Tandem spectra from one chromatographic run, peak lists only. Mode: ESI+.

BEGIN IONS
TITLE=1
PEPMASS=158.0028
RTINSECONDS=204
125.0025 999
97.0079 678
106.9922 595
78.9975 209
148.0183 88
130.0079 79
120.0236 44
56.9655 37
158.0026 32
END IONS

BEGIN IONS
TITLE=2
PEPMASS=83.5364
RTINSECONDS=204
55.0550 999
56.0502 558
57.0705 353
60.9583 75
END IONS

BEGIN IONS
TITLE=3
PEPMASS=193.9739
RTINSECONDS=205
135.0440 999
58.0658 242
107.0493 189
56.9655 111
72.0814 50
97.9917 32
END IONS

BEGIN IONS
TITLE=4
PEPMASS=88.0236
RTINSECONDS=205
70.0657 999
71.0135 301
60.0450 177
71.0860 65
END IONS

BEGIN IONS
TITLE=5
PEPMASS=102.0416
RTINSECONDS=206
56.9655 999
79.0183 532
88.0235 258
70.0131 107
END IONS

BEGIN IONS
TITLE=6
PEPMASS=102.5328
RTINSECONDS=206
56.9655 999
79.0183 454
88.0235 188
70.0131 96
END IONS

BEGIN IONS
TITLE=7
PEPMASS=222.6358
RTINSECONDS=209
176.9804 999
199.9964 691
72.0813 448
194.9910 138
181.9857 65
158.9694 52
174.9848 45
212.0953 40
211.1277 32
193.1221 32
END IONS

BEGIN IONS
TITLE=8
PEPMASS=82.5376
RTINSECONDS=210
55.0549 999
56.9653 241
71.0296 215
56.0501 45
80.0354 44
51.9883 37
END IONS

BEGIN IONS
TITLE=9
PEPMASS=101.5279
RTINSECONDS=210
56.9654 999
79.0182 541
88.0234 174
70.0130 171
END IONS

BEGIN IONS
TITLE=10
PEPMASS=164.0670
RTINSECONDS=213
100.0246 999
141.0246 495
118.0349 261
82.0140 230
140.9821 114
123.0403 97
140.0300 48
56.9655 42
117.9664 39
81.9450 34
139.9823 33
120.1020 31
END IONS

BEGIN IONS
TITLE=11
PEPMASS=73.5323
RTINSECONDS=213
56.0502 999
57.0341 179
56.0583 149
57.3275 71
70.7837 61
END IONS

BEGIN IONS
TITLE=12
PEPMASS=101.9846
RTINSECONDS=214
56.9655 999
79.0183 555
88.0235 263
70.0131 129
END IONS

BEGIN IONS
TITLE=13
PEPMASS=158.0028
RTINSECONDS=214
125.0025 999
97.0079 695
106.9921 546
78.9975 214
148.0184 85
130.0078 78
120.0237 50
56.9655 47
END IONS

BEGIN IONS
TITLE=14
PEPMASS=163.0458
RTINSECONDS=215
140.0297 999
139.9820 554
163.0457 423
116.9663 347
80.9455 208
84.9601 75
122.0191 57
98.9557 55
138.0343 54
105.0336 52
END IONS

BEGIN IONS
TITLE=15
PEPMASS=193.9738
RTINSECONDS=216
135.0440 999
58.0658 250
107.0493 171
END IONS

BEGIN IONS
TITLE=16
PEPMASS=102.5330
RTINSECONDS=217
56.9655 999
79.0184 441
88.0236 222
70.0131 144
END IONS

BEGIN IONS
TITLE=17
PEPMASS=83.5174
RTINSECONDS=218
56.0501 999
55.0549 500
73.1651 188
70.2485 184
78.6214 180
END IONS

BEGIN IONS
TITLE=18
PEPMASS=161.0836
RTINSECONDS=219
138.0341 999
137.9865 264
56.9655 224
114.9707 174
84.9600 158
113.9638 126
78.9502 71
120.0237 62
133.0645 59
69.0704 56
97.9917 56
60.9584 51
119.0854 39
72.9373 39
105.0701 37
97.0075 31
60.0728 30
END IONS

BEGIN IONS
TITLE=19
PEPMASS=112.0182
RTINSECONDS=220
77.0133 999
89.0023 948
56.9655 620
98.0075 571
86.0183 390
68.0081 320
61.0402 277
107.0122 73
109.0779 45
END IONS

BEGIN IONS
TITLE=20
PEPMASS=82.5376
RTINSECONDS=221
71.0296 999
56.9654 923
55.0549 897
END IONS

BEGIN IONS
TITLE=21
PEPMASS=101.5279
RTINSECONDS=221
56.9654 999
79.0183 533
88.0235 174
70.0131 173
END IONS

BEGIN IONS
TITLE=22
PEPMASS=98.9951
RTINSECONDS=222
56.9655 999
87.0044 57
71.0495 57
81.0443 48
81.0702 41
END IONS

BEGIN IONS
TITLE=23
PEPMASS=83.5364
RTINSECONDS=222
56.0501 999
62.0946 127
71.3529 126
69.2053 115
END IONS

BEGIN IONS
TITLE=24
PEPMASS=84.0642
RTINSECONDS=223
56.0501 999
57.0704 48
67.0546 33
73.0092 31
END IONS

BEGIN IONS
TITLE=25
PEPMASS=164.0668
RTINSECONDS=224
100.0246 999
141.0246 507
118.0347 251
123.0403 193
140.9816 142
82.0142 137
140.0293 85
117.9662 47
139.9823 42
141.0504 36
END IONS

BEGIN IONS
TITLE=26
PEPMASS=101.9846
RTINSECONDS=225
56.9655 999
79.0184 493
88.0235 250
70.0131 123
END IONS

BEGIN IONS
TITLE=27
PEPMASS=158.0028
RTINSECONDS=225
125.0025 999
97.0079 663
106.9922 531
78.9975 217
148.0183 121
130.0080 89
120.0237 59
56.9655 49
158.0032 42
END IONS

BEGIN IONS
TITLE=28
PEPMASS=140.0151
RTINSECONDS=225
74.0969 999
56.9655 235
116.9654 163
114.0892 79
80.9455 61
116.9726 59
END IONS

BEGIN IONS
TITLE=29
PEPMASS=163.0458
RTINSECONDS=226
140.0296 999
163.0456 509
139.9820 494
116.9662 289
80.9455 190
122.0189 68
84.9600 66
105.0338 58
98.9558 58
138.0340 58
END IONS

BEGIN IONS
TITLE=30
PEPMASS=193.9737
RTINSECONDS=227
135.0440 999
58.0658 245
107.0493 179
END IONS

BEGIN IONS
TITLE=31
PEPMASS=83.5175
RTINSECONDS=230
56.0500 999
55.0549 226
53.9432 144
61.9266 133
END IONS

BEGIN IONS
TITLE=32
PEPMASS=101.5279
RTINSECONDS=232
56.9654 999
79.0183 537
88.0235 174
70.0131 164
END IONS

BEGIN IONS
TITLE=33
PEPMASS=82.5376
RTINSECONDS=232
56.9654 999
55.0550 869
71.0296 818
80.0350 355
END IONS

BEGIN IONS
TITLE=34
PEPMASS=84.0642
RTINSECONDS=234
56.0502 999
END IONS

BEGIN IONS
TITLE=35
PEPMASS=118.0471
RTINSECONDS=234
59.0736 999
72.0813 996
58.0658 963
55.0549 98
END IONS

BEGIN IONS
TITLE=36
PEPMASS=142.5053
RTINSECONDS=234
120.0236 999
97.0080 346
60.9583 140
78.9974 118
113.9637 95
102.0131 92
60.9871 43
END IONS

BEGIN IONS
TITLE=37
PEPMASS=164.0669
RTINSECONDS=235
100.0246 999
141.0247 342
118.0347 214
123.0402 179
82.0142 146
140.9825 77
139.9821 35
117.9662 31
END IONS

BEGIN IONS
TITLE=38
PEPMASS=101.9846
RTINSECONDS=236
56.9654 999
79.0183 446
88.0235 246
70.0131 130
END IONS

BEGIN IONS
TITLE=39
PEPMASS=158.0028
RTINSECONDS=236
125.0025 999
97.0079 649
106.9921 559
78.9975 220
148.0182 109
130.0076 78
120.0234 56
56.9654 53
158.0030 33
END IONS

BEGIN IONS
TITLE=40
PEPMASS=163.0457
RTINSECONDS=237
140.0296 999
163.0456 471
139.9820 376
116.9662 235
80.9456 113
122.0193 74
138.0342 70
84.9601 58
105.0337 42
98.9559 39
END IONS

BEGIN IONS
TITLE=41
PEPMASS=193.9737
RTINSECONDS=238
135.0440 999
58.0658 238
107.0493 195
END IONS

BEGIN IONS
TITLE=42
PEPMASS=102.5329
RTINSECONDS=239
56.9655 999
79.0184 365
88.0236 167
70.0131 100
END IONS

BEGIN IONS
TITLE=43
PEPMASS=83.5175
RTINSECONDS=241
56.0502 999
71.7530 784
64.9697 456
END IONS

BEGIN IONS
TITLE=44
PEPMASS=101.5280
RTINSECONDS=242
56.9654 999
79.0183 517
88.0235 176
70.0131 161
END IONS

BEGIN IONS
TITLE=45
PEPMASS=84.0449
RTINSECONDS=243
84.0448 999
56.0502 213
END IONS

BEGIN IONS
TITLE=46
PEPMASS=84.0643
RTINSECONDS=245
56.0502 999
END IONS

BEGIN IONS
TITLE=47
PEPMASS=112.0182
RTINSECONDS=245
77.0133 999
89.0024 904
56.9655 617
98.0076 480
68.0080 429
86.0184 325
61.0403 323
100.0290 91
107.0122 72
64.0849 55
END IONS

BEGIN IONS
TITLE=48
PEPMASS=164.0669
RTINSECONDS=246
100.0246 999
141.0246 339
118.0348 189
82.0141 185
123.0403 160
141.0501 35
117.9661 34
140.9826 34
140.0294 32
END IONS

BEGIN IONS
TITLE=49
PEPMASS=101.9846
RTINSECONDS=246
56.9654 999
79.0183 475
88.0235 226
70.0131 134
END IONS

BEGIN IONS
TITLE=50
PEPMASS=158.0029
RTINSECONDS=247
125.0024 999
97.0078 748
106.9921 598
78.9974 235
148.0182 99
130.0080 93
56.9654 69
120.0236 68
158.0026 39
112.0757 39
END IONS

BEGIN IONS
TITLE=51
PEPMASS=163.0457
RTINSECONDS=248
140.0296 999
163.0459 526
139.9820 388
116.9662 204
80.9455 134
122.0192 82
138.0339 65
84.9600 59
145.0650 45
117.0701 35
105.0338 33
98.9561 32
END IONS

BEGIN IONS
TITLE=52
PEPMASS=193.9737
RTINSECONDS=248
135.0439 999
58.0658 248
107.0493 177
END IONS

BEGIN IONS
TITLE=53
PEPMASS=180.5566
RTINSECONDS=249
56.9655 999
97.9916 345
54.0345 253
116.0020 125
103.0068 90
159.9916 73
170.0122 71
178.0019 50
111.9685 48
121.0172 47
85.0183 42
82.0656 33
139.0176 31
END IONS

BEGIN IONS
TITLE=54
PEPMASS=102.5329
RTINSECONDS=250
56.9655 999
79.0183 369
88.0235 209
70.0130 89
END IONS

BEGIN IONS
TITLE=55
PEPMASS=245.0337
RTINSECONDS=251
84.9601 999
56.9654 152
102.9703 133
194.0044 114
179.9886 97
165.9913 78
184.9991 68
188.0222 66
216.0171 64
125.9860 64
170.9831 56
143.9966 52
174.9967 50
232.9641 50
198.0072 45
203.0084 37
228.0181 37
199.0153 34
END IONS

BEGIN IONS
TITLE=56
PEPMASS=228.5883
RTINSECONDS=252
208.0748 999
135.0804 433
171.0565 327
180.0618 301
56.9655 272
217.0797 139
165.0567 113
199.0703 113
107.0492 106
131.0016 105
193.0696 93
184.0645 89
189.0678 75
112.9912 71
174.0619 69
149.0123 67
152.0488 65
225.0435 35
END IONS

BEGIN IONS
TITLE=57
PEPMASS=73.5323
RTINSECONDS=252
56.0502 999
70.7208 391
57.0342 388
52.9971 101
65.4843 90
50.8994 76
END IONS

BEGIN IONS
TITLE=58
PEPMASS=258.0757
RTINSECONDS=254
234.9511 999
54.0346 215
188.0225 106
56.9655 78
84.9602 62
82.0658 46
252.9634 44
234.9280 41
END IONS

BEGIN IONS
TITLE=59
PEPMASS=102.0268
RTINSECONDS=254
56.9655 999
79.0183 505
88.0235 273
70.0130 128
END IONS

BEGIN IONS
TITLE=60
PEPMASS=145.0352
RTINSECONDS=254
122.0193 999
145.0351 107
97.0079 100
78.9975 67
60.9871 52
104.0088 36
121.9662 30
END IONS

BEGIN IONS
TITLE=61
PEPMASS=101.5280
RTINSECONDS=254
56.9654 999
79.0183 525
88.0235 182
70.0131 164
END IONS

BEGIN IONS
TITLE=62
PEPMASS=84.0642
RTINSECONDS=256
56.0502 999
END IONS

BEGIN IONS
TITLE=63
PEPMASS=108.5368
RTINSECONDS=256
86.0068 999
56.9655 319
67.0548 308
77.0018 76
95.0119 76
95.0308 70
END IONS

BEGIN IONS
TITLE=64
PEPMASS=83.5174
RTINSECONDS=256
56.0502 999
55.0549 412
80.0375 255
END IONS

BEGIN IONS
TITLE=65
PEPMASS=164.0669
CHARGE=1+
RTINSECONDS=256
100.0246 999
141.0247 370
118.0349 214
123.0403 184
82.0143 158
140.0299 102
140.9822 82
56.9655 45
141.0508 38
123.0149 38
54.0346 37
END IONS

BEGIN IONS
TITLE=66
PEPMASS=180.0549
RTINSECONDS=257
56.9655 999
97.9916 269
116.0020 142
174.9847 134
54.0345 73
139.0177 36
END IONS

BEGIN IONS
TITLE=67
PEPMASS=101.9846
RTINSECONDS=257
56.9655 999
79.0183 465
88.0235 264
70.0131 106
END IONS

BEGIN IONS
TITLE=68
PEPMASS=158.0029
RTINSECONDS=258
125.0025 999
97.0079 682
106.9921 572
78.9975 268
148.0184 113
130.0079 109
120.0237 74
56.9655 59
112.0756 35
112.1122 34
END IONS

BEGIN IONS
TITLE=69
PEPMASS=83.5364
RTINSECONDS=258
56.0502 999
71.4470 166
END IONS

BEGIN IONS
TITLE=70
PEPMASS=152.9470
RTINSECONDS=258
130.0165 999
111.9683 669
56.9654 647
70.9423 515
102.0221 511
107.0009 309
88.9906 209
148.0271 208
107.0853 152
88.9527 120
112.0060 95
111.0665 93
84.0117 85
84.9602 78
70.9804 78
129.9781 71
120.0319 67
97.9920 65
END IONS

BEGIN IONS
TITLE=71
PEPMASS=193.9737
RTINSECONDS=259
135.0440 999
58.0658 269
107.0494 190
END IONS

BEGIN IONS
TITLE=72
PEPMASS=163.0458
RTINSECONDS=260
140.0297 999
163.0456 560
139.9820 302
116.9664 176
105.0337 124
80.9454 98
122.0192 78
138.0339 65
84.9601 47
END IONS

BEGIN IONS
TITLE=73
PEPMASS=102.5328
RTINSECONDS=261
56.9655 999
79.0184 406
88.0235 271
70.0131 119
END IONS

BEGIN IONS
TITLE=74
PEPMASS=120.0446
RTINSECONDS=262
102.0916 999
120.0449 111
92.0499 85
END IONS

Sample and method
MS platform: Q Exactive Plus
Sample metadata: extract: methanol/dichloromethane/ethyl acetate/acetonitrile 1:1:1:1; setting: city: Spring; method: C18 reverse phase, positive mode, Q Exactive Plus; material: backyard soil; state: TX
Data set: Universtiy of Oklahoma USA soils 2019
Tags: soil, citizen science
Accession: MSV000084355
